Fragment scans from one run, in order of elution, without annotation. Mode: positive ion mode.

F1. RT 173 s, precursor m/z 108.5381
91.090	5
96.009	53
98.515	100

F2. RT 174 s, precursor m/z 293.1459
157.082	4
168.021	4
183.079	4
189.040	3
194.914	3
196.088	9
207.051	6
218.097	4
220.964	4
225.892	3
232.006	5
233.072	11
240.115	4
251.082	7
257.194	3
263.923	4
264.138	4
271.134	13
272.123	4
276.929	5
291.090	3
293.144	100

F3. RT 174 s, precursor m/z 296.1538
128.990	6
147.098	7
151.038	7
156.071	7
165.056	5
184.091	5
202.113	9
210.119	6
240.903	7
249.108	7
252.948	4
255.116	6
257.086	19
258.886	11
265.101	5
266.956	12
267.924	10
276.885	9
288.891	9
293.073	10
294.159	13
296.152	100

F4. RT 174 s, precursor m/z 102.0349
79.003	17
84.962	77
88.023	73
97.029	100
97.105	11

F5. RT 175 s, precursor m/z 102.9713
79.016	21
84.961	100
88.024	89
89.024	16
97.031	68
102.972	42

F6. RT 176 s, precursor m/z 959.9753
367.068	15
458.841	26
468.852	15
497.819	24
616.416	28
692.718	17
711.935	24
714.683	23
718.027	15
756.405	26
770.222	17
776.609	17
790.576	26
793.721	32
821.112	25
842.616	18
863.063	18
869.623	22
918.945	32
927.149	18
939.188	34
959.962	100

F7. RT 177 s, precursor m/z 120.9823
84.961	100
84.997	5
102.970	70
103.975	3
104.973	5
120.981	55

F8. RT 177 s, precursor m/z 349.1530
181.048	3
189.044	13
207.052	4
233.075	7
251.081	13
277.096	14
321.120	4
326.148	100
327.148	4

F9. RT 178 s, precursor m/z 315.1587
89.063	4
133.085	6
174.073	3
183.074	4
205.093	5
207.056	6
227.101	5
233.069	5
240.111	4
251.083	3
271.130	8
272.130	2
277.099	7
280.904	2
284.895	2
293.145	10
294.139	2
295.918	2
297.899	2
306.906	3
312.932	2
315.157	100

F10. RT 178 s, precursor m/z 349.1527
123.120	10
189.040	7
206.880	9
225.064	8
233.071	17
234.858	8
246.911	9
251.080	12
251.911	10
267.160	8
277.093	17
288.885	8
303.109	10
304.132	9
305.060	8
311.882	8
315.160	9
322.900	8
326.151	100
326.285	7
327.370	8
347.139	10

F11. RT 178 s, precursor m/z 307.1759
89.061	47
144.077	14
163.115	16
173.078	14
199.135	13
205.953	18
231.933	21
233.075	15
235.177	17
243.035	15
252.866	20
257.921	15
263.874	16
265.121	16
268.913	20
277.104	17
279.156	17
288.082	15
291.036	18
298.899	15
305.155	100
307.176	20

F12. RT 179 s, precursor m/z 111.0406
79.020	78
87.006	33
88.022	100
91.027	28
100.033	26

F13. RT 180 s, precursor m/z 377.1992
175.103	17
181.042	16
187.129	12
203.117	14
215.069	15
220.151	12
224.887	15
244.871	20
272.885	12
273.851	14
274.854	18
296.847	15
308.133	14
309.905	15
327.881	13
330.891	20
339.903	13
357.194	13
368.878	15
374.708	12
375.191	14
377.200	100

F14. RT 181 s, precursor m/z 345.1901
137.092	13
159.076	15
180.041	15
185.905	19
204.087	18
207.105	20
209.051	21
225.855	18
240.082	16
281.830	17
288.328	15
288.890	19
297.896	19
301.094	22
303.150	28
305.018	14
305.062	16
308.891	15
319.100	20
326.913	19
332.971	15
345.189	100

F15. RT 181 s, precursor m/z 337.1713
89.059	3
133.088	4
161.065	2
177.113	4
188.102	2
189.043	4
196.089	4
205.090	2
207.055	2
218.099	3
227.100	2
232.130	2
233.071	8
251.079	3
271.130	2
277.096	3
293.138	4
315.157	9
315.658	2
321.124	1
329.692	1
337.170	100

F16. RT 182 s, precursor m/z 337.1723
89.060	5
133.085	7
144.079	4
166.093	3
167.088	2
174.068	3
177.116	4
188.101	2
189.044	2
233.071	9
240.110	3
251.080	6
254.149	3
277.101	3
315.157	11
316.168	2
321.106	2
329.184	3
329.691	4
330.098	2
334.306	2
337.170	100

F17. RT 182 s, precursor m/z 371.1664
142.999	6
185.937	7
189.044	6
198.080	6
198.916	7
200.983	7
233.067	9
235.074	7
251.075	15
259.088	8
277.093	10
285.875	8
315.356	7
321.013	6
326.156	6
337.660	6
348.162	100
348.662	36
349.160	14
350.153	12
366.163	6
371.169	8

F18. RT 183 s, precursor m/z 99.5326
79.018	40
88.024	100
97.031	56
98.029	20

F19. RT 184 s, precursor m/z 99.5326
79.017	56
82.012	15
88.024	100
97.029	32

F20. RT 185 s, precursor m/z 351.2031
89.061	100
107.074	7
133.086	41
134.086	12
144.078	17
166.088	12
177.115	25
188.101	15
199.095	7
210.118	5
217.106	9
221.146	12
232.131	9
239.146	5
262.920	9
283.176	16
308.898	6
309.187	9
310.090	9
327.202	11
328.101	5
349.188	8

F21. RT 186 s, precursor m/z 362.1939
89.062	2
133.091	2
145.001	1
152.056	1
160.064	1
177.110	3
227.058	3
245.075	3
252.083	1
263.078	6
283.018	1
283.182	2
292.906	2
294.865	1
338.174	2
351.702	2
351.971	1
352.710	1
359.684	8
360.189	3
360.677	1
362.192	100

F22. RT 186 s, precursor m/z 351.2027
89.060	100
90.065	28
133.085	58
167.109	16
168.074	18
177.111	20
181.052	15
188.106	36
189.102	15
210.113	27
225.860	16
265.167	16
283.178	46
284.189	25
286.858	15
307.831	16
318.196	17
322.835	20
327.201	22
328.097	17
329.887	26
349.192	32

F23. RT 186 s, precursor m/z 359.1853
89.062	5
133.086	12
166.092	3
175.097	2
189.049	3
210.115	3
227.064	3
232.130	3
233.070	6
240.113	3
245.071	3
251.079	6
252.018	2
262.126	3
263.077	5
271.923	5
277.100	3
315.165	4
327.198	2
337.167	10
337.672	9
359.182	100

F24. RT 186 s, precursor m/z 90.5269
79.021	58
88.024	100

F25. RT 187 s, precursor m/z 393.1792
137.101	11
163.028	17
170.061	9
173.049	9
179.092	11
189.047	10
207.056	12
251.082	29
263.876	11
267.335	9
277.101	9
303.084	10
304.965	9
323.387	11
329.817	9
349.119	11
370.176	100
370.676	42
370.729	9
371.188	12
390.216	11
391.234	22

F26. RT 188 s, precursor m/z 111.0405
74.975	48
79.017	40
88.023	100
91.029	40
97.028	97
99.014	66
100.032	28

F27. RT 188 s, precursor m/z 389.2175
201.149	6
236.090	8
245.065	6
245.096	10
270.122	8
292.911	9
301.854	6
310.826	6
318.870	12
325.013	8
334.866	16
336.878	6
348.240	17
352.875	7
365.011	8
368.888	7
370.891	15
371.880	7
372.898	6
373.886	7
386.927	6
389.215	100

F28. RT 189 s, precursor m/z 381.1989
89.060	9
133.087	13
166.094	3
174.071	3
177.111	2
188.106	2
189.047	4
207.055	2
210.117	2
221.140	2
232.132	3
233.071	9
240.110	2
251.081	3
254.143	3
262.120	2
277.099	3
359.183	9
359.685	4
365.147	2
373.214	6
381.196	100

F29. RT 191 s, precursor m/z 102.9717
79.018	17
84.961	100
97.032	62
102.973	12

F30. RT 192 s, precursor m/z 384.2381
87.047	7
89.061	86
90.065	6
102.067	4
107.072	9
124.081	6
131.072	4
133.086	100
134.092	5
155.099	9
164.104	10
175.099	8
177.113	56
178.114	6
195.122	4
199.125	5
221.138	16
239.154	6
243.152	6
265.166	5
283.177	9
327.203	4

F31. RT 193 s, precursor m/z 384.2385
89.061	73
107.072	21
124.081	14
133.087	100
134.089	13
155.102	12
175.102	8
177.113	67
179.126	8
195.132	10
199.128	13
205.130	8
221.140	19
227.038	7
257.147	7
262.213	8
269.918	7
283.192	12
330.894	7
353.227	8
363.103	7
368.869	8

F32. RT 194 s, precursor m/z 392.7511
89.062	81
90.067	29
108.074	25
117.092	22
133.086	100
177.115	38
202.073	25
243.144	24
256.833	42
261.131	23
263.908	23
266.963	31
275.019	23
283.169	32
283.868	23
320.909	31
336.875	36
354.880	42
356.888	33
369.367	23
383.981	31
390.897	41

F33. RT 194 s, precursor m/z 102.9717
79.021	39
84.961	100
88.022	12
102.971	19

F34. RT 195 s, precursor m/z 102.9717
79.018	18
84.959	100
84.989	21
94.993	16
97.029	31
102.973	13

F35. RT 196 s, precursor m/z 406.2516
89.060	75
90.068	5
102.067	4
107.074	6
133.086	100
134.089	4
146.092	8
155.098	8
175.098	5
177.113	59
177.143	5
199.127	12
221.138	9
239.150	5
283.177	8
315.378	4
327.204	6
328.205	5
368.872	5
371.224	5
386.877	4
388.884	4

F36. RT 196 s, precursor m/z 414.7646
89.060	63
107.072	10
133.086	100
144.079	18
155.099	8
166.089	20
175.098	12
177.113	79
188.103	26
199.127	12
210.120	27
221.139	24
232.127	11
254.139	11
265.161	9
283.174	22
305.158	10
327.213	9
342.846	8
397.242	8
406.258	12
406.752	13

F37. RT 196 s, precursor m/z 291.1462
103.063	6
157.056	6
157.086	8
158.086	6
174.072	5
181.043	7
189.045	15
199.050	5
205.092	7
215.889	5
221.920	5
227.109	5
233.072	10
234.077	8
240.108	6
242.110	6
245.069	5
251.082	6
262.121	10
277.098	20
289.125	5
291.143	100

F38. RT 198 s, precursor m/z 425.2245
87.046	12
89.060	72
90.063	5
107.073	6
124.082	6
131.069	8
133.087	100
134.090	4
155.097	9
175.099	5
177.112	75
195.124	7
199.128	5
204.074	4
221.138	18
233.964	4
271.056	4
283.178	11
284.857	6
327.202	7
353.214	7
425.223	11

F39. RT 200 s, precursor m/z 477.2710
85.032	4
174.069	4
196.086	4
251.108	4
277.088	6
303.116	6
328.160	5
365.144	4
365.170	5
375.348	4
399.871	5
403.712	4
406.817	5
412.862	5
430.876	5
443.218	4
447.234	48
447.738	23
453.761	4
456.288	5
458.226	12
477.268	100

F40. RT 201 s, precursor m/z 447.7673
87.068	6
89.084	54
107.100	3
124.114	3
131.105	4
133.121	100
134.124	4
146.134	4
155.140	3
164.149	4
175.141	4
177.160	65
199.178	7
221.196	19
239.213	6
243.220	4
283.247	14

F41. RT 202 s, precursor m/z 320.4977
89.083	17
161.110	21
174.117	30
189.097	18
189.812	27
196.139	44
207.107	62
214.988	18
218.158	74
219.167	15
225.126	21
232.997	21
233.133	100
234.138	14
240.174	27
242.005	13
251.143	56
262.195	21
271.198	25
277.167	70
293.222	19
303.194	21

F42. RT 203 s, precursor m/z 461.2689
89.061	56
113.059	24
133.085	100
177.115	49
185.113	22
188.104	48
191.079	21
221.136	30
232.128	62
233.072	21
262.218	20
272.878	21
331.174	23
360.834	19
371.239	18
379.837	28
392.832	39
425.320	18
428.835	20
446.869	54
447.224	22
453.416	23

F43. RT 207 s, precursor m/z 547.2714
189.043	11
207.056	8
233.068	13
251.081	17
277.096	11
321.124	4
480.236	5
502.251	10
502.758	5
513.275	25
513.774	12
514.282	5
516.282	15
516.789	3
524.265	100
524.766	43
525.268	16
525.767	6

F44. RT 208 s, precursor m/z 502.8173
89.060	63
102.069	5
117.090	15
131.077	5
133.086	100
144.077	12
166.090	4
177.113	47
178.115	4
188.102	9
199.126	5
210.121	6
221.138	15
232.132	10
239.153	4
254.146	6
276.154	8
283.179	12
349.179	6
389.905	4
397.246	5
419.227	5

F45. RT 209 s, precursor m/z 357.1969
89.059	52
130.045	48
133.085	81
134.095	27
144.072	64
175.088	52
177.116	37
189.041	27
196.088	27
221.141	45
233.069	74
233.792	27
234.144	32
240.113	100
262.915	39
263.103	37
271.133	31
271.930	51
284.137	37
285.873	35
309.896	27
313.370	28

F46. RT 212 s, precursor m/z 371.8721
89.061	100
131.063	17
133.085	51
175.062	14
177.113	43
189.040	21
190.104	17
196.087	43
204.772	20
207.056	19
221.138	23
233.067	23
239.147	14
251.082	30
263.108	14
276.149	13
277.099	31
284.869	15
293.146	28
321.126	13
337.680	19
359.896	13

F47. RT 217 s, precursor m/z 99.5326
87.008	100

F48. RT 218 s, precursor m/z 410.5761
89.061	75
102.069	7
107.071	6
113.059	5
124.079	11
131.074	8
133.087	100
155.101	12
164.104	14
175.097	5
177.113	58
178.115	7
210.115	13
221.137	15
239.146	6
265.164	9
283.174	23
284.185	4
327.200	5
349.184	9
393.207	7
408.874	4

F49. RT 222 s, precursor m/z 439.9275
80.055	6
89.060	53
102.068	7
131.070	6
133.086	100
134.089	6
146.093	7
166.092	8
175.099	3
177.113	44
178.117	6
188.104	8
199.129	5
221.138	18
222.134	4
239.149	11
254.136	4
283.174	17
327.205	6
393.207	6
415.251	6
437.899	5

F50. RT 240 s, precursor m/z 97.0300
88.026	100

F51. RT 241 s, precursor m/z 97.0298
78.996	100

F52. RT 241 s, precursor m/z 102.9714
79.020	55
84.959	100
84.982	24
88.026	61
91.027	22
97.028	25
100.030	5
102.971	22

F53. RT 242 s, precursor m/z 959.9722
94.040	26
331.124	41
415.130	21
445.151	22
468.227	18
490.198	18
529.228	18
568.770	20
676.185	44
697.223	26
702.449	26
714.381	21
719.877	19
741.254	19
787.887	19
812.247	21
819.452	24
832.329	19
891.285	22
893.305	28
904.243	26
959.960	100

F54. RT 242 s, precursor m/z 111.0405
74.976	10
75.939	10
79.019	52
87.005	20
88.025	100
90.949	8
91.029	7
91.049	6
93.023	8
96.009	11
97.029	64
100.034	8
102.074	3
106.105	9
109.043	6

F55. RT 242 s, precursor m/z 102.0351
84.961	64
88.023	100
90.019	16
97.028	31
99.022	19

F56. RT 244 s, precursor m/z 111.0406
74.976	16
77.999	34
79.019	85
88.024	100
89.023	25
90.888	7
95.029	28
96.008	37
97.030	98
99.013	8
100.033	20
105.016	22

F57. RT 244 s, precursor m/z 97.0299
87.007	100
97.029	68

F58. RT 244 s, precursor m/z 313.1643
127.136	9
133.099	7
149.137	13
194.903	13
213.112	11
243.058	10
258.900	16
264.921	6
268.157	8
276.908	24
277.903	16
278.869	12
286.886	16
290.896	12
294.916	32
311.170	13
311.248	9
313.161	100

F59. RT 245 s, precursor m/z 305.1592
107.066	9
211.088	8
241.111	7
244.220	10
268.913	5
276.123	9
279.987	10
284.913	6
285.253	2
303.141	16
305.157	100

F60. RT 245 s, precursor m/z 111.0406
79.020	100
88.024	76
91.027	48
93.956	52
97.029	68
100.031	69

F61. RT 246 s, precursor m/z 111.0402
74.977	17
79.019	23
80.010	11
88.023	94
91.028	24
97.028	100
99.012	20
99.851	6
100.033	21
109.040	18

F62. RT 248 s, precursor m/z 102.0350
79.018	42
84.959	100
84.976	13
88.023	15

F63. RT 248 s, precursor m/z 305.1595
133.016	2
191.097	5
209.119	4
225.860	9
236.166	4
243.091	1
250.940	6
251.076	5
260.928	2
276.919	1
277.950	6
285.097	4
286.938	4
288.936	7
293.928	5
303.133	7
305.160	100

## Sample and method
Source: Homo sapiens
Acquired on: maXis
Method: C18 reverse phase, ESI positive, maXis
Material: facial skin swab
Extract: ethanol-water 1:1
Clinical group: healthy
Data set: Shiseido skin samples
Tags: skin, beauty products
